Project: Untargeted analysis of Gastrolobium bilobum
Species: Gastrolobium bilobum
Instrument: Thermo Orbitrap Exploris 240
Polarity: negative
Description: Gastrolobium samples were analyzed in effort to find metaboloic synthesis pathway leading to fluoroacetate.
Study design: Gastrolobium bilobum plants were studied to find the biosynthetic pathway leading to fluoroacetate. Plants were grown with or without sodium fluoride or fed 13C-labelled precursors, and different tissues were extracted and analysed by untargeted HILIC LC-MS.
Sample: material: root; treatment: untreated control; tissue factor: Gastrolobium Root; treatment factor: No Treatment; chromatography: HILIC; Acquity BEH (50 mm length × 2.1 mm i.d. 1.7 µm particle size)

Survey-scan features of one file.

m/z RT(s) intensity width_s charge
316.909 32 7.8e4 9 -
370.839 32 6.0e4 1 -
301.863 32 5.9e4 1 -
219.845 32 4.8e4 2 -
256.822 32 4.6e4 1 -
255.822 32 5.2e5 2 -
257.819 32 5.1e5 2 -
213.883 32 2.0e5 2 -
259.816 32 1.8e5 2 -
194.856 32 1.4e5 3 -
66.010 32 8.0e4 4 -
195.855 32 6.1e4 4 -
341.836 32 5.4e4 2 -
198.851 32 5.2e4 3 -
366.857 32 7.7e4 2 -
174.926 32 6.1e4 2 -
207.919 32 3.3e5 24 -
275.906 32 8.6e4 13 -
218.876 32 4.7e4 3 -
196.853 32 1.4e5 3 -
141.868 32 5.1e4 7 -
145.051 33 1.1e5 2 -
101.941 33 5.4e4 6 -
355.103 33 5.3e4 2 -
191.855 33 1.4e5 10 -
157.051 33 6.9e4 2 -
210.867 33 4.3e4 3 -
239.093 33 1.6e5 2 1
448.183 33 2.8e5 2 1
302.088 33 6.6e4 2 -
128.960 34 1.3e5 3 -
140.035 34 1.6e5 5 -
197.890 34 1.4e5 22 -
221.041 34 1.2e5 5 -
447.134 34 5.1e4 5 -
204.051 34 7.3e4 5 -
394.172 34 6.4e4 3 -
431.192 34 7.6e4 2 -
291.083 34 7.6e4 6 -
377.182 34 6.6e4 3 -
144.943 34 4.5e4 5 -
185.866 34 7.1e4 10 -
225.978 34 6.3e4 5 -
158.046 34 8.3e4 4 -
475.125 35 1.3e5 2 1
175.981 35 1.2e5 23 -
228.088 35 6.6e4 3 -
492.115 35 2.7e5 3 1
272.039 35 7.1e4 3 -
536.105 35 2.3e5 3 1
254.028 35 6.0e4 4 -
281.042 35 4.7e4 3 -
519.114 35 1.2e5 2 1
113.989 35 9.2e4 11 -
218.046 35 1.1e5 2 -
87.009 35 5.4e4 6 -
93.008 36 4.0e5 3 -
231.944 36 6.1e4 2 -
190.051 36 8.8e4 2 -
157.968 36 7.3e4 2 -
396.151 36 6.1e4 3 -
185.963 36 5.0e4 2 -
191.035 36 4.3e4 4 -
139.004 36 5.2e5 2 1
247.963 36 1.2e5 2 -
201.957 36 7.3e4 2 -
174.056 36 5.0e4 4 -
235.025 36 4.6e4 3 -
163.040 36 6.5e4 2 -
95.014 36 6.0e4 2 -
161.046 36 6.0e4 5 -
506.094 36 5.7e4 2 -
273.095 36 5.2e4 2 -
489.104 36 4.2e4 2 -
185.082 36 2.3e5 3 -
190.965 36 9.7e4 1 -
237.040 36 6.4e4 5 -
527.124 36 6.0e4 2 -
173.963 36 1.5e5 2 -
68.996 36 1.3e5 18 -
325.862 36 4.3e4 4 -
118.993 37 2.7e5 3 -
168.989 37 8.3e4 25 -
171.947 37 1.0e5 14 -
201.077 37 6.6e4 2 -
227.059 37 4.6e4 2 -
199.061 37 4.5e4 3 -
257.030 37 1.5e5 4 1
188.950 37 6.2e4 2 -
207.051 37 5.7e4 2 -
91.024 37 4.3e4 7 -
165.023 37 9.1e4 26 -
66.010 38 8.2e4 1 -
153.019 38 6.2e4 4 -
362.073 38 9.8e4 3 -
221.046 38 5.1e4 8 -
129.056 38 4.6e4 4 -
169.834 39 1.7e5 20 -
129.976 39 1.5e5 26 -
199.887 39 5.0e4 2 -
197.963 39 2.8e5 25 -
386.841 39 6.0e4 9 -
250.072 39 4.4e4 3 -
93.008 39 3.9e5 2 -
171.066 39 1.7e5 6 -
155.874 39 6.1e4 21 -
212.911 39 4.6e4 3 -
98.939 40 8.4e4 20 -
136.863 40 8.1e4 11 -
163.897 40 5.8e4 4 -
102.020 40 1.4e5 3 -
294.062 40 5.0e4 4 -
332.060 40 4.6e4 4 -
128.960 40 1.9e5 27 -
281.063 40 1.1e5 5 -
391.086 40 5.4e4 3 -
163.986 40 5.3e4 15 -
315.833 40 5.5e4 3 -
136.892 40 4.9e4 4 -
159.030 40 7.9e4 2 -
115.040 41 7.5e4 1 -
375.091 41 4.5e4 4 -
508.110 41 1.6e5 3 1
101.981 41 4.2e4 7 -
118.993 41 2.5e5 5 -
491.120 41 1.1e5 3 -
229.035 41 4.5e4 2 -
463.125 41 3.0e5 4 1
229.072 41 5.5e4 2 -
194.924 41 4.9e4 15 -
526.120 41 1.8e5 4 1
213.077 41 4.4e4 1 -
133.992 42 6.9e4 7 -
227.054 42 2.0e5 1 -
227.062 42 1.9e5 1 -
206.067 42 1.1e5 3 1
120.032 42 1.4e5 4 -
223.057 42 9.2e4 3 -
349.867 42 6.2e4 19 -
291.033 43 1.3e5 5 -
170.871 43 6.6e4 19 -
102.957 43 5.6e4 9 -
341.030 43 5.2e4 3 -
240.036 43 2.1e5 5 1
273.891 43 6.6e4 16 -
167.837 43 1.4e5 20 -
342.877 43 5.1e4 14 -
213.017 43 7.2e4 5 -
339.838 43 6.2e4 15 -
87.009 43 6.1e4 12 -
118.924 43 5.9e4 4 -
194.906 44 1.6e5 20 -
227.057 44 5.1e4 2 -
178.051 44 4.8e4 3 -
119.947 44 8.3e4 20 -
335.891 44 6.6e4 12 -
448.183 44 1.0e5 3 -
175.061 45 5.6e5 9 -
187.061 45 2.1e5 2 1
125.047 45 6.4e4 4 -
213.879 45 1.3e5 21 -
293.176 45 5.8e4 10 -
431.192 45 4.9e4 4 -
180.900 45 1.4e5 25 -
325.051 45 5.8e4 1 -
160.842 45 2.9e5 24 -
177.903 45 7.0e4 18 -
377.182 45 6.1e4 3 -
181.072 45 5.9e4 3 -
161.082 45 8.3e4 5 -
176.065 45 5.0e4 6 -
171.831 45 9.3e4 20 -
172.868 45 4.8e4 11 -
418.099 46 4.5e4 4 -
297.153 46 7.3e4 25 -
248.887 46 4.5e4 5 -
383.189 46 5.2e4 3 -
215.877 47 5.7e4 6 -
222.077 47 8.6e4 25 -
173.046 47 5.3e4 4 -
129.936 47 1.4e5 33 -
188.861 47 4.7e4 6 -
253.068 47 8.8e4 3 -
115.040 47 1.2e5 5 -
215.056 47 5.2e4 2 -
375.091 48 5.4e4 2 -
131.035 48 1.7e5 3 -
191.932 48 5.1e4 4 -
355.158 48 4.3e4 12 -
391.086 48 4.5e4 4 -
192.929 48 9.8e4 26 -
136.910 48 4.6e4 5 -
285.909 48 5.0e4 16 -
185.947 49 4.5e4 4 -
248.960 49 5.2e4 10 -
255.927 49 4.7e4 3 -
229.072 49 4.5e4 2 -
162.839 49 3.2e5 23 -
223.909 49 5.6e4 6 -
182.897 49 5.3e4 7 -
93.008 50 3.9e5 4 -
299.919 50 1.1e5 27 -
180.973 50 6.0e4 15 -
227.059 50 5.0e4 7 -
333.083 50 2.9e5 5 1
323.054 50 1.7e5 4 1
258.916 50 1.6e5 26 -
401.070 50 1.6e5 4 -
326.903 50 6.8e4 18 -
80.002 51 4.8e4 2 -
248.040 52 2.9e5 7 1
134.047 52 2.5e5 8 -
144.992 52 4.5e4 3 -
298.037 52 8.0e4 7 -
170.024 52 4.7e4 4 -
66.010 52 8.0e4 8 -
197.043 52 3.1e5 7 -
339.200 52 5.0e4 9 -
227.056 53 6.6e4 4 -
187.061 53 6.2e4 2 -
291.049 53 6.7e4 9 -
249.942 53 5.2e4 5 -
187.942 54 5.7e5 26 -
131.035 54 1.5e5 3 -
226.978 54 5.2e4 2 -
170.833 54 4.9e4 12 -
68.996 54 1.2e5 10 -
257.028 54 7.1e4 3 -
308.039 54 9.7e4 8 -
322.986 54 8.7e4 7 -
381.068 54 5.8e4 3 -
305.984 54 5.6e4 3 -
232.931 54 5.3e5 27 -
274.018 54 1.3e5 3 -
157.014 54 4.7e5 3 1
288.965 55 9.9e4 3 -
164.836 55 1.2e5 23 -
390.870 55 6.1e4 6 -
157.051 55 1.9e5 5 -
228.055 55 9.5e4 3 -
526.120 55 7.4e4 3 -
229.937 55 2.9e5 26 -
88.004 56 5.4e4 14 -
233.930 56 1.7e5 26 -
149.046 56 5.4e4 4 -
185.022 56 6.0e4 3 -
324.013 56 4.7e4 5 -
235.954 56 4.3e4 10 -
233.937 56 1.2e5 10 -
121.039 56 4.9e4 6 -
336.859 57 4.9e4 4 -
202.073 57 4.4e4 2 -
434.118 58 2.0e5 4 -
469.091 58 4.6e4 3 -
508.110 58 6.0e4 4 -
496.110 58 2.7e5 4 1
491.120 58 4.9e4 3 -
349.078 58 6.9e4 4 -
501.101 58 6.3e4 4 -
111.009 58 2.9e5 1 -
85.029 58 1.2e5 1 -
435.119 58 4.8e4 1 -
254.080 59 7.6e4 2 -
282.102 59 5.2e4 3 -
332.096 59 1.1e5 2 -
315.884 59 4.4e4 4 -
345.963 59 4.7e4 3 -
281.099 59 3.8e5 3 -
318.029 59 1.0e5 3 -
411.134 59 1.1e5 2 -
273.942 59 6.7e4 2 -
336.859 59 4.2e4 1 -
226.012 60 7.1e4 4 -
227.011 60 8.3e4 2 -
392.120 60 2.6e5 3 -
57.976 60 6.1e4 2 -
414.103 60 5.7e4 3 -
102.020 60 7.4e4 4 -
303.081 60 7.0e4 3 -
286.091 60 1.0e5 2 -
405.006 61 1.3e5 7 -
253.993 61 7.7e4 1 -
236.830 61 7.4e4 2 -
393.123 61 6.5e4 2 -
289.924 61 5.3e4 2 -
288.005 61 5.6e4 4 -
430.987 61 5.5e4 1 -
80.002 61 5.5e4 2 -
115.004 61 5.4e4 3 -
415.088 61 2.2e5 5 1
68.002 61 1.3e5 8 -
227.054 61 9.2e4 2 -
80.917 61 6.9e4 3 -
79.018 61 5.3e4 3 -
174.926 61 5.0e4 1 -
144.002 61 4.5e4 1 -
331.948 62 2.0e5 5 -
324.958 62 9.1e4 3 -
291.947 62 7.5e4 4 -
335.942 62 6.0e4 5 -
168.989 62 4.5e4 1 -
256.971 62 1.6e5 5 -
308.984 62 1.6e5 4 -
371.004 62 6.5e4 6 -
347.012 62 4.7e4 2 -
259.007 62 1.8e5 5 -
117.019 62 1.4e5 4 -
463.125 62 1.1e5 4 -
204.085 62 9.4e4 1 -
160.842 62 6.9e4 2 -
290.945 62 5.5e5 6 -
80.917 62 9.0e4 1 -
230.968 62 7.4e4 5 -
195.051 62 5.8e4 4 -
436.875 62 5.6e4 1 -
182.970 63 1.6e5 6 -
340.921 63 1.3e5 3 -
435.958 63 1.0e5 3 -
447.959 63 8.3e4 4 -
238.009 63 6.9e4 4 -
224.763 63 6.5e4 2 -
289.924 63 5.0e4 3 -
309.046 63 2.4e5 5 -
257.987 63 1.2e5 4 -
209.989 63 6.1e4 1 -
418.956 63 5.8e4 3 -
250.003 63 2.3e5 6 -
311.169 63 1.7e5 4 -
180.813 63 1.2e5 3 -
308.956 63 7.7e4 5 -
503.195 63 7.4e4 2 -
165.023 63 5.9e4 2 -
400.945 63 2.1e5 4 -
307.935 63 1.4e5 4 -
78.919 63 8.1e4 4 -
430.987 63 6.6e4 2 -
242.000 63 5.4e4 2 -
554.997 63 2.0e5 6 -
176.817 63 1.9e5 3 -
254.933 63 1.1e5 4 -
199.960 63 7.5e4 4 -
237.033 63 6.8e4 4 -
318.932 63 5.7e4 5 -
59.013 63 4.7e4 2 -
280.916 63 1.1e5 3 -
274.948 63 7.5e4 3 -
273.961 63 6.4e4 2 -
517.211 63 4.7e4 2 -
240.997 63 5.7e5 5 -
271.949 63 2.2e5 3 -
445.114 63 8.2e4 4 -
401.948 63 4.5e4 1 -
337.019 64 1.3e5 4 -
222.765 64 9.4e4 3 -
302.066 64 7.1e4 7 -
231.939 64 6.6e4 4 -
257.023 64 6.4e4 3 -
292.945 64 4.3e4 1 -
178.815 64 2.9e5 4 -
415.013 64 7.6e4 3 -
183.987 64 5.9e4 6 -
63.504 64 5.4e4 1 -
166.996 64 2.5e5 6 -
280.031 64 1.4e5 3 -
197.007 64 9.1e4 5 -
57.976 64 5.4e4 2 -
262.905 64 5.3e4 3 -
414.104 64 4.3e4 1 -
329.085 64 2.0e5 4 -
252.935 64 1.3e5 3 -
231.924 64 6.4e4 1 -
253.031 64 1.3e5 4 -
73.030 64 1.1e5 5 -
316.739 64 5.7e4 1 -
136.863 64 5.5e4 2 -
66.010 64 1.2e5 3 -
147.030 64 1.1e5 2 -
88.004 64 9.7e4 2 -
135.042 64 4.7e4 2 -
168.989 64 4.5e4 2 -
337.078 65 1.5e5 2 -
357.005 65 1.2e5 3 -
291.036 65 9.0e4 2 -
78.919 65 4.3e4 1 -
85.029 65 5.6e5 5 -
175.025 65 5.1e5 3 -
281.051 65 4.3e5 3 -
272.934 65 2.9e5 6 -
364.052 65 2.2e5 1 -
382.063 65 1.2e5 2 -
304.029 65 1.2e5 3 -
115.004 65 8.8e4 4 -
267.036 65 8.6e4 3 -
314.100 65 5.7e4 2 -
336.999 65 3.6e5 2 -
57.035 65 3.3e5 6 -
83.014 65 1.7e5 3 -
339.105 65 1.2e5 3 -
145.014 65 3.3e5 2 -
71.014 65 2.7e5 6 -
